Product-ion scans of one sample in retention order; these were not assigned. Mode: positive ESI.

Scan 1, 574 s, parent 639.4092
{"m_z": [162.0413, 200.9485, 216.9256, 226.9522, 268.9345, 391.0922, 574.5321, 637.3266, 637.4809, 639.4067], "ab": [0.8, 1.5, 0.9, 2.6, 1.1, 0.8, 1.2, 1.4, 20.6, 100.0]}

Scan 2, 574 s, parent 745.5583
{"m_z": [745.2565, 745.5582], "ab": [0.6, 100.0]}

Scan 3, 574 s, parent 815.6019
{"m_z": [184.0683, 226.9513, 270.9806, 544.2740, 813.5907, 815.6010], "ab": [0.7, 0.6, 0.6, 0.6, 1.3, 100.0]}

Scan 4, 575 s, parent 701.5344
{"m_z": [158.9639, 226.9494, 562.5115, 575.3679, 645.3685, 698.4324, 699.5150, 699.5759, 701.5320], "ab": [0.9, 2.9, 1.1, 0.5, 0.9, 1.0, 1.6, 0.5, 100.0]}

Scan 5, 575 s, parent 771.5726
{"m_z": [158.9599, 226.9519, 604.5377, 769.5560, 771.5732], "ab": [0.9, 2.4, 0.7, 3.1, 100.0]}

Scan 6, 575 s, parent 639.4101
{"m_z": [158.9509, 199.0960, 200.9371, 200.9535, 243.1236, 244.9670, 270.9843, 271.1526, 337.0045, 419.2213, 553.2960, 574.5133, 575.4827, 575.5271, 637.3486, 637.3900, 637.4847, 639.4054], "ab": [1.1, 1.3, 1.0, 1.1, 0.9, 1.1, 1.4, 0.9, 1.1, 1.2, 1.1, 5.3, 1.3, 1.1, 2.4, 5.6, 21.5, 100.0]}

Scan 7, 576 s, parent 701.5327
{"m_z": [226.9499, 699.5184, 701.5308], "ab": [1.9, 0.6, 100.0]}

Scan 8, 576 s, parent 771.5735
{"m_z": [226.9512, 769.5630, 771.5744], "ab": [1.5, 1.5, 100.0]}

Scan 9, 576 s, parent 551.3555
{"m_z": [127.0305, 171.0564, 199.0943, 208.8792, 215.0839, 218.9194, 264.2048, 264.2690, 265.2826, 282.2779, 298.3442, 371.2267, 372.2003, 425.2151, 466.2572, 549.3271, 549.4400, 551.3556], "ab": [1.1, 1.3, 2.4, 0.9, 1.0, 0.9, 0.9, 6.2, 0.9, 1.6, 1.5, 1.8, 1.2, 1.5, 1.0, 1.6, 0.9, 100.0]}

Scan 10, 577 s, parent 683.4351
{"m_z": [149.0116, 155.0741, 158.9514, 162.0494, 200.9529, 226.9633, 274.0790, 284.2787, 435.3043, 544.2670, 560.5071, 617.3484, 681.5077, 683.4297], "ab": [1.4, 1.3, 1.3, 1.9, 1.6, 1.7, 1.1, 1.1, 1.2, 3.2, 1.1, 1.3, 24.2, 100.0]}

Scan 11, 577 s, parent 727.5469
{"m_z": [226.9525, 601.4144, 685.3224, 685.3623, 685.4320, 686.4417, 725.5347, 727.5472], "ab": [1.0, 0.6, 0.5, 0.6, 2.2, 1.0, 3.4, 100.0]}

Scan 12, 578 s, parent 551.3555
{"m_z": [127.0349, 134.9986, 142.9376, 171.0700, 188.0673, 199.0380, 199.0893, 200.9510, 215.0848, 264.2749, 265.2705, 298.3580, 372.2227, 463.0923, 465.2273, 549.3391, 549.7795, 551.3531], "ab": [1.4, 0.9, 1.0, 1.3, 0.9, 0.8, 1.6, 0.9, 1.1, 3.8, 0.9, 1.1, 1.1, 1.0, 1.1, 1.7, 0.9, 100.0]}

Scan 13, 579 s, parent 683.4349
{"m_z": [158.9655, 216.9087, 216.9314, 218.9197, 226.9518, 292.2338, 362.9288, 412.8552, 544.2174, 544.2706, 545.2219, 545.2633, 560.4921, 561.4914, 681.3212, 681.4288, 681.5090, 683.4330], "ab": [2.2, 1.5, 1.3, 1.6, 3.3, 1.2, 1.2, 1.1, 2.4, 2.6, 2.1, 1.3, 1.9, 1.1, 1.3, 3.6, 15.3, 100.0]}

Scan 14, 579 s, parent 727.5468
{"m_z": [685.4435, 686.4395, 725.5228, 727.5470], "ab": [0.9, 0.5, 1.3, 100.0]}

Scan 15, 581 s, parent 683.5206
{"m_z": [216.9104, 226.9546, 544.2598, 557.3895, 681.4195, 681.4922, 683.5189], "ab": [0.6, 0.7, 0.6, 0.7, 0.8, 2.3, 100.0]}

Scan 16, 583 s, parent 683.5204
{"m_z": [216.9266, 557.3823, 558.3781, 681.5010, 683.5208], "ab": [0.6, 1.8, 0.9, 1.3, 100.0]}

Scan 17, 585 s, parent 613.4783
{"m_z": [135.0029, 167.0542, 239.0941, 240.0960, 285.0110, 286.0088, 299.0613, 300.0651, 301.0619, 303.0167, 344.9776, 355.0675, 356.0685, 357.0693, 358.0731, 487.3382, 544.2712, 613.4792], "ab": [2.8, 5.5, 8.6, 3.7, 5.9, 3.9, 8.5, 4.8, 3.2, 2.7, 2.8, 11.2, 3.9, 4.9, 2.5, 2.6, 2.9, 100.0]}

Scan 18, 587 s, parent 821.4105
{"m_z": [158.1920, 158.9627, 226.9517, 682.5608, 685.2467, 685.4349, 686.2662, 686.4396, 687.2811, 687.3366, 687.4410, 688.4398, 726.4207, 726.4658, 727.4696, 817.6118], "ab": [1.6, 2.0, 2.2, 1.6, 3.1, 100.0, 1.1, 46.2, 1.5, 1.4, 10.6, 1.9, 1.2, 2.0, 1.4, 1.1]}

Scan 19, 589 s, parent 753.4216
{"m_z": [158.9585, 216.9252, 218.8994, 226.9546, 495.2700, 551.3197, 551.3652, 607.3746, 618.4512, 618.5361, 619.5320, 663.4451, 683.4239, 685.2306, 685.4367, 686.3159, 686.4374, 687.4411], "ab": [2.9, 3.6, 3.5, 5.4, 4.4, 3.7, 2.6, 3.7, 3.2, 18.7, 7.7, 2.8, 3.2, 4.6, 100.0, 4.0, 43.5, 15.1]}

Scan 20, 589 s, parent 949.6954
{"m_z": [146.9776, 216.9188, 218.9138, 226.9508, 311.2857, 311.3128, 312.2938, 336.9385, 404.9047, 474.9337, 685.3889, 685.4315, 686.3604, 686.4304, 687.4389, 947.5850, 947.6909, 949.6940], "ab": [0.8, 4.3, 2.3, 3.4, 1.2, 1.2, 2.1, 1.1, 0.6, 0.8, 1.6, 3.4, 0.7, 1.8, 0.8, 1.2, 1.8, 100.0]}

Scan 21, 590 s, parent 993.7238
{"m_z": [158.9642, 226.9493, 294.9368, 311.2943, 312.2870, 331.2281, 362.9426, 430.9244, 685.3770, 685.4391, 686.4010, 686.4469, 687.4438, 726.4536, 989.1929, 991.1890, 991.7169, 993.7199], "ab": [3.5, 11.5, 1.5, 1.7, 1.1, 1.7, 0.9, 0.9, 1.1, 4.5, 0.9, 2.6, 0.9, 0.8, 0.8, 1.8, 1.3, 100.0]}

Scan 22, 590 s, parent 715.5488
{"m_z": [127.0344, 188.0572, 218.9058, 226.9456, 238.9549, 243.9405, 314.9603, 378.8125, 587.3159, 588.4270, 588.5233, 589.5396, 713.3990, 713.4802, 713.5418, 715.5475], "ab": [2.3, 2.1, 1.7, 2.8, 1.5, 1.8, 1.5, 1.3, 1.4, 1.4, 6.1, 3.5, 1.7, 3.6, 2.9, 100.0]}

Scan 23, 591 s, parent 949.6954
{"m_z": [200.9545, 216.8932, 216.9237, 226.9507, 311.2946, 312.2951, 588.5413, 685.4423, 686.4376, 947.6516, 949.6940], "ab": [0.7, 0.5, 1.6, 1.6, 2.0, 0.9, 0.6, 0.7, 0.8, 0.5, 100.0]}

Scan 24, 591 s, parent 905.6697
{"m_z": [158.9611, 200.9535, 226.9493, 245.0903, 294.9397, 311.2939, 312.2954, 362.9303, 430.9171, 685.4404, 903.5784, 903.6583, 905.6678], "ab": [1.2, 0.5, 4.6, 0.5, 1.1, 1.4, 1.6, 1.9, 0.7, 1.1, 2.0, 1.4, 100.0]}

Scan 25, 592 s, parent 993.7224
{"m_z": [158.9648, 226.9517, 227.9626, 294.9336, 311.2947, 331.2277, 362.9169, 430.9078, 588.5362, 589.5179, 685.4144, 685.4457, 686.4092, 686.4467, 855.4907, 989.2180, 990.2027, 993.7195], "ab": [13.3, 40.3, 1.6, 5.5, 3.4, 3.3, 5.7, 3.6, 2.5, 2.2, 3.2, 3.3, 2.0, 2.2, 2.0, 1.7, 2.8, 100.0]}

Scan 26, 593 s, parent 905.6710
{"m_z": [158.9597, 226.9511, 312.2945, 362.9265, 430.9162, 903.5608, 903.6702, 905.6692], "ab": [0.6, 1.6, 0.8, 0.6, 0.5, 1.7, 0.6, 100.0]}

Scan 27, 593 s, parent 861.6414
{"m_z": [158.9625, 198.0935, 198.1263, 226.9509, 294.9354, 588.5261, 589.5060, 589.5441, 859.5479, 859.6224, 861.6409], "ab": [6.7, 0.6, 1.1, 17.5, 1.4, 3.0, 0.7, 1.4, 3.4, 1.7, 100.0]}

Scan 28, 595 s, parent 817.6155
{"m_z": [153.1383, 156.1380, 216.9260, 226.9457, 270.9838, 430.9145, 463.2188, 545.2775, 588.5150, 588.5574, 685.3268, 685.4257, 686.4021, 686.4465, 815.3470, 815.5057, 815.5961, 817.6134], "ab": [2.3, 0.6, 0.8, 1.4, 0.8, 0.5, 0.7, 0.6, 0.6, 0.9, 1.2, 3.5, 0.9, 1.1, 1.0, 8.3, 5.2, 100.0]}

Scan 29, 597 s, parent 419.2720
{"m_z": [109.1007, 127.0336, 146.9802, 155.0527, 158.9624, 212.9952, 293.1367, 321.1051, 321.1405, 354.9713, 417.2519, 419.2739], "ab": [2.3, 4.0, 4.3, 2.3, 5.4, 1.9, 2.7, 2.7, 6.9, 1.9, 2.0, 100.0]}

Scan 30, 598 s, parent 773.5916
{"m_z": [158.9617, 200.9536, 216.9219, 226.9507, 227.9630, 294.9348, 362.9257, 419.2440, 430.9184, 639.3831, 640.5598, 770.5672, 771.3157, 771.4892, 771.5639, 773.5882], "ab": [1.7, 0.5, 0.6, 10.4, 0.6, 1.1, 1.0, 0.6, 0.8, 0.7, 0.7, 0.6, 0.5, 15.4, 3.9, 100.0]}

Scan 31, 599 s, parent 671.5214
{"m_z": [135.0026, 158.9608, 218.9145, 226.9497, 233.0806, 270.9757, 303.1505, 311.2902, 328.9288, 457.0383, 588.5665, 601.4222, 604.5158, 668.5225, 669.4078, 669.4642, 669.5105, 671.5148], "ab": [5.2, 8.1, 4.0, 5.3, 10.7, 6.0, 4.9, 4.8, 4.2, 4.2, 4.7, 4.1, 6.6, 5.4, 14.3, 6.8, 8.6, 100.0]}

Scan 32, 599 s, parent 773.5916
{"m_z": [226.9506, 771.4851, 771.5715, 773.5915], "ab": [3.7, 5.8, 1.9, 100.0]}

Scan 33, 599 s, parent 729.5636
{"m_z": [685.2574, 685.4336, 686.4365, 687.3223, 687.4451, 688.4416, 726.4539, 727.3029, 727.4617, 727.5451, 729.5638], "ab": [3.2, 100.0, 61.7, 1.5, 16.8, 3.0, 1.8, 1.9, 27.1, 6.4, 35.2]}

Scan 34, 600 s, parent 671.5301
{"m_z": [136.0056, 158.9615, 171.0596, 176.0801, 200.9390, 226.9500, 233.0736, 246.9237, 264.2454, 270.9698, 329.2438, 402.9928, 545.4252, 603.4856, 604.5494, 605.5179, 669.4252, 669.5082], "ab": [25.9, 54.8, 32.1, 40.7, 36.2, 47.6, 26.9, 26.9, 24.5, 63.1, 29.7, 24.8, 26.2, 30.0, 24.8, 26.9, 100.0, 29.3]}

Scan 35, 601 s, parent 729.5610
{"m_z": [226.9523, 595.3915, 685.4357, 686.1760, 686.2314, 686.2939, 686.4369, 687.3062, 687.4417, 688.4498, 703.4345, 703.4658, 704.4450, 726.4485, 727.4602, 727.5561, 729.5614], "ab": [1.4, 0.7, 62.6, 0.7, 0.9, 2.0, 47.1, 0.8, 11.8, 4.0, 0.7, 0.8, 0.9, 1.4, 20.9, 4.4, 100.0]}

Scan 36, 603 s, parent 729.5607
{"m_z": [685.4332, 686.4341, 687.4426, 688.4445, 727.4620, 727.5557, 729.5618], "ab": [21.8, 14.5, 4.5, 0.7, 8.9, 1.7, 100.0]}

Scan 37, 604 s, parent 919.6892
{"m_z": [135.0023, 158.9687, 176.0653, 200.9508, 226.9525, 243.9391, 257.1329, 324.8797, 326.8922, 362.9345, 633.5581, 848.5771, 848.6698, 849.6577, 850.6477, 854.4448, 854.4866, 919.6832], "ab": [5.9, 9.1, 7.4, 5.5, 25.4, 7.4, 14.4, 5.4, 6.6, 6.2, 6.8, 6.6, 13.8, 20.1, 7.3, 8.4, 13.3, 100.0]}

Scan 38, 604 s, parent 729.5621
{"m_z": [685.4338, 686.4374, 687.4393, 727.4556, 727.5454, 729.5618], "ab": [13.9, 9.0, 2.3, 7.7, 1.2, 100.0]}

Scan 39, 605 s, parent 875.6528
{"m_z": [158.9682, 216.9195, 226.8820, 226.9496, 260.9444, 265.9509, 312.2984, 330.9994, 396.9117, 444.8463, 459.2169, 632.5049, 808.6270, 873.5941, 873.6360, 875.6569], "ab": [2.4, 3.7, 2.9, 9.3, 3.0, 2.5, 3.5, 2.6, 2.6, 2.5, 2.4, 2.4, 2.4, 3.0, 4.0, 100.0]}

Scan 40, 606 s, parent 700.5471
{"m_z": [158.9632, 226.9524, 227.9506, 294.9311, 344.2616, 362.9298, 632.4444, 632.5560, 633.3889, 633.5606, 634.4943, 634.5662, 635.5597, 654.5410, 697.4523, 697.5364, 698.4427, 698.5489], "ab": [4.5, 13.0, 1.4, 1.4, 4.1, 1.6, 6.0, 100.0, 1.7, 40.7, 4.0, 12.1, 2.7, 2.7, 5.8, 1.5, 2.7, 1.5]}

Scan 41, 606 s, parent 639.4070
{"m_z": [107.9682, 158.9669, 168.9494, 199.0739, 200.9518, 211.1817, 226.9498, 234.9284, 252.2715, 264.2611, 265.2721, 271.1560, 287.1515, 300.2836, 365.8918, 410.0209, 553.1817, 639.4057], "ab": [1.1, 2.2, 1.2, 0.9, 1.2, 1.0, 1.0, 1.1, 0.9, 4.3, 2.1, 1.6, 1.5, 1.0, 1.1, 0.9, 1.0, 100.0]}

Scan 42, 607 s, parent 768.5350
{"m_z": [158.9633, 226.9495, 227.9592, 292.9662, 311.2957, 312.2537, 312.3044, 362.9106, 632.3450, 632.5585, 633.4174, 633.4584, 633.5621, 634.4493, 634.5657, 635.5743, 765.5164, 765.5727], "ab": [6.6, 12.5, 1.7, 1.4, 6.4, 1.6, 2.9, 2.3, 1.6, 100.0, 4.8, 3.1, 42.6, 1.9, 12.1, 2.8, 1.8, 2.7]}

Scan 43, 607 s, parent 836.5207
{"m_z": [158.9640, 226.9512, 362.9256, 430.9098, 486.2624, 632.4338, 632.4819, 632.5520, 633.5223, 633.5638, 634.5609, 771.5063, 831.6722, 832.5161, 832.6462, 833.4145, 833.6282, 834.6474], "ab": [79.0, 100.0, 11.6, 4.9, 3.7, 6.4, 4.1, 40.9, 8.7, 20.1, 4.3, 6.9, 3.2, 3.1, 9.9, 3.5, 10.0, 5.9]}

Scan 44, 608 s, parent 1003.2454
{"m_z": [223.0663, 226.9513, 285.0060, 299.0578, 301.0502, 355.0695, 356.0651, 357.0590, 359.0223, 360.0262, 361.0224, 371.0899, 372.0996, 373.0915, 429.0837, 430.0936, 445.1148, 1003.2473], "ab": [3.7, 6.2, 3.5, 4.2, 2.7, 14.8, 6.9, 5.2, 6.0, 2.6, 2.7, 5.3, 3.7, 2.9, 3.3, 4.0, 2.5, 100.0]}

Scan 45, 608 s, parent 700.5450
{"m_z": [158.9591, 226.9524, 284.0101, 294.9402, 344.2206, 362.9262, 632.3553, 632.5527, 633.3912, 633.5616, 634.5001, 634.5589, 635.5663, 654.5425, 697.4514, 697.5375, 698.4104, 698.4581], "ab": [5.6, 28.7, 1.9, 1.9, 2.6, 2.2, 1.9, 100.0, 1.8, 41.1, 3.0, 16.5, 3.1, 4.5, 8.1, 3.5, 1.8, 3.1]}

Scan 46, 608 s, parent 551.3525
{"m_z": [199.0973, 200.0628, 232.0726, 264.2703, 269.2581, 271.1083, 282.2733, 295.3203, 328.1811, 425.2105, 465.2210, 466.2759, 549.3172, 551.3524], "ab": [1.2, 1.1, 1.0, 0.9, 1.0, 1.1, 1.1, 0.9, 1.1, 1.7, 1.8, 0.9, 1.5, 100.0]}

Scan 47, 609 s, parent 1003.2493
{"m_z": [167.0571, 223.0638, 226.9473, 285.0121, 299.0498, 300.0623, 301.0537, 355.0663, 356.0706, 357.0655, 359.0277, 360.0324, 371.0879, 374.0887, 430.0817, 431.0802, 632.5560, 1003.2477], "ab": [4.2, 4.5, 16.7, 4.9, 7.0, 6.4, 4.2, 12.9, 8.1, 4.4, 7.4, 3.7, 3.8, 4.9, 3.5, 3.4, 4.5, 100.0]}

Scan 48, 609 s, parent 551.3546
{"m_z": [127.0395, 171.0635, 188.0780, 199.0957, 247.0809, 264.2777, 299.1348, 360.2803, 465.2487, 522.3184, 551.3540], "ab": [0.9, 1.0, 0.8, 1.9, 0.8, 2.4, 0.8, 0.8, 2.6, 0.8, 100.0]}

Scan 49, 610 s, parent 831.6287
{"m_z": [149.0073, 158.9633, 216.9245, 218.9178, 226.8862, 226.9147, 226.9517, 290.8600, 306.9821, 352.8949, 403.9251, 486.2677, 487.2657, 488.8699, 632.5601, 829.5106, 829.5565, 831.6348], "ab": [3.0, 5.4, 4.8, 3.8, 3.7, 2.8, 22.9, 2.5, 3.0, 3.1, 2.7, 3.3, 3.8, 4.7, 4.9, 2.6, 3.2, 100.0]}

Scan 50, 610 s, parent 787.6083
{"m_z": [158.9631, 184.0724, 200.9488, 226.9512, 457.1361, 632.5469, 633.5609, 785.4538, 785.5021, 785.5803, 787.6070], "ab": [4.6, 6.8, 3.9, 11.6, 2.3, 5.1, 3.2, 2.8, 3.9, 5.7, 100.0]}

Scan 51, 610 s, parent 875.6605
{"m_z": [120.9891, 134.0207, 158.9658, 200.9520, 210.0522, 210.9718, 216.9205, 226.9504, 362.9196, 447.0089, 751.4620, 805.4885, 806.6397, 807.6805, 808.6094, 875.6502], "ab": [4.6, 4.4, 9.7, 4.6, 4.7, 4.9, 11.0, 22.6, 8.4, 4.3, 4.7, 5.8, 7.0, 4.9, 5.0, 100.0]}

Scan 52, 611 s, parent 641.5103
{"m_z": [158.9627, 174.0566, 181.0727, 200.9492, 226.9496, 234.9147, 264.2359, 264.2718, 265.2788, 270.2714, 303.1423, 306.1316, 371.1415, 375.1786, 515.3787, 639.4088, 639.5037, 641.5108], "ab": [0.7, 0.7, 0.6, 1.0, 1.0, 0.7, 0.7, 1.1, 0.9, 1.0, 0.7, 0.7, 0.7, 0.8, 1.1, 59.5, 3.4, 100.0]}

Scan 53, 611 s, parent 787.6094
{"m_z": [135.0032, 158.9443, 184.0576, 184.0768, 200.9432, 216.9128, 226.9539, 243.9379, 264.2713, 270.9165, 312.0376, 353.9898, 362.9122, 583.4281, 785.1982, 785.5049, 785.5644, 787.6027], "ab": [2.9, 3.4, 3.6, 4.6, 2.3, 2.4, 9.8, 3.3, 3.9, 2.2, 3.1, 2.1, 2.3, 2.4, 2.5, 8.4, 5.7, 100.0]}

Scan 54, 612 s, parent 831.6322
{"m_z": [106.9590, 142.9374, 158.9657, 169.0603, 200.9493, 216.9237, 226.9496, 243.8893, 294.9440, 352.9095, 354.8864, 430.9009, 486.2647, 632.5656, 829.4010, 829.4498, 829.5333, 831.6427], "ab": [4.2, 3.9, 9.4, 4.2, 5.9, 4.3, 28.9, 3.9, 5.6, 5.1, 4.7, 3.9, 6.4, 9.0, 3.8, 6.0, 4.1, 100.0]}

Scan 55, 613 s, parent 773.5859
{"m_z": [135.0037, 158.9665, 200.9477, 226.9492, 227.9527, 228.9593, 362.9270, 431.9064, 633.5758, 634.5588, 639.4208, 703.5529, 704.5653, 705.5547, 771.2780, 771.3234, 771.4900, 773.5865], "ab": [2.2, 8.3, 3.1, 44.2, 2.2, 2.2, 5.2, 2.6, 2.1, 2.0, 2.5, 5.6, 2.8, 2.6, 2.7, 2.3, 40.5, 100.0]}

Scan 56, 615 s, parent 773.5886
{"m_z": [142.0637, 158.9659, 176.0635, 226.9477, 227.9553, 271.1477, 294.9372, 296.9997, 362.9271, 430.9163, 498.9053, 633.5840, 634.5502, 703.5488, 771.3248, 771.4840, 771.6427, 773.5876], "ab": [2.7, 12.9, 3.0, 54.0, 3.4, 2.6, 7.3, 2.8, 8.5, 6.2, 4.1, 2.5, 4.3, 4.5, 3.2, 51.8, 2.6, 100.0]}

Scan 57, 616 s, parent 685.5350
{"m_z": [158.9649, 167.0527, 176.0587, 216.9223, 225.0419, 239.0911, 281.0592, 299.0569, 301.0533, 341.0144, 355.0663, 359.0256, 360.0203, 361.0101, 429.0877, 683.2657, 683.4296, 685.5354], "ab": [1.8, 6.4, 1.8, 3.5, 6.1, 6.8, 1.9, 3.4, 2.3, 1.9, 4.3, 13.0, 4.8, 3.1, 5.0, 2.4, 63.9, 100.0]}

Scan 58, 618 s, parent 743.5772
{"m_z": [134.9957, 158.9618, 200.9484, 226.9526, 241.1190, 265.9624, 270.9746, 311.0085, 336.9277, 356.9155, 410.7865, 741.4720, 741.5852, 743.5705], "ab": [3.1, 6.4, 18.2, 14.3, 2.8, 2.2, 9.5, 2.3, 3.1, 2.1, 2.3, 9.8, 3.4, 100.0]}

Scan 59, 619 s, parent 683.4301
{"m_z": [167.0307, 167.0620, 223.0668, 225.0417, 226.9475, 239.0958, 240.1038, 276.9577, 284.9996, 299.0490, 311.2924, 355.0668, 356.0672, 359.0293, 373.0917, 429.0954, 545.2609, 683.4318], "ab": [1.4, 3.0, 1.8, 2.9, 2.7, 5.9, 1.7, 1.5, 1.7, 3.6, 2.9, 4.8, 1.7, 5.5, 1.6, 3.5, 1.8, 100.0]}

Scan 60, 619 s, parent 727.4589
{"m_z": [158.9631, 200.9400, 216.9155, 218.8991, 226.9439, 299.0487, 352.9032, 459.1663, 588.5181, 658.5562, 685.4218, 686.4430, 687.3872, 687.4590, 688.4471, 725.4374, 725.5648, 727.4597], "ab": [4.4, 2.6, 2.4, 2.6, 5.3, 2.5, 2.7, 2.3, 2.8, 6.5, 34.9, 18.8, 2.2, 4.9, 2.6, 3.3, 4.1, 100.0]}

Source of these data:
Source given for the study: animalia
MS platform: maXis
Preparation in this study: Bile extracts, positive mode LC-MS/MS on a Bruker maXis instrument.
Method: positive mode LC-MS/MS, maXis
Material: bile
Data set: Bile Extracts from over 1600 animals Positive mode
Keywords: Bile Acids, Animals, Bile Salts
Repository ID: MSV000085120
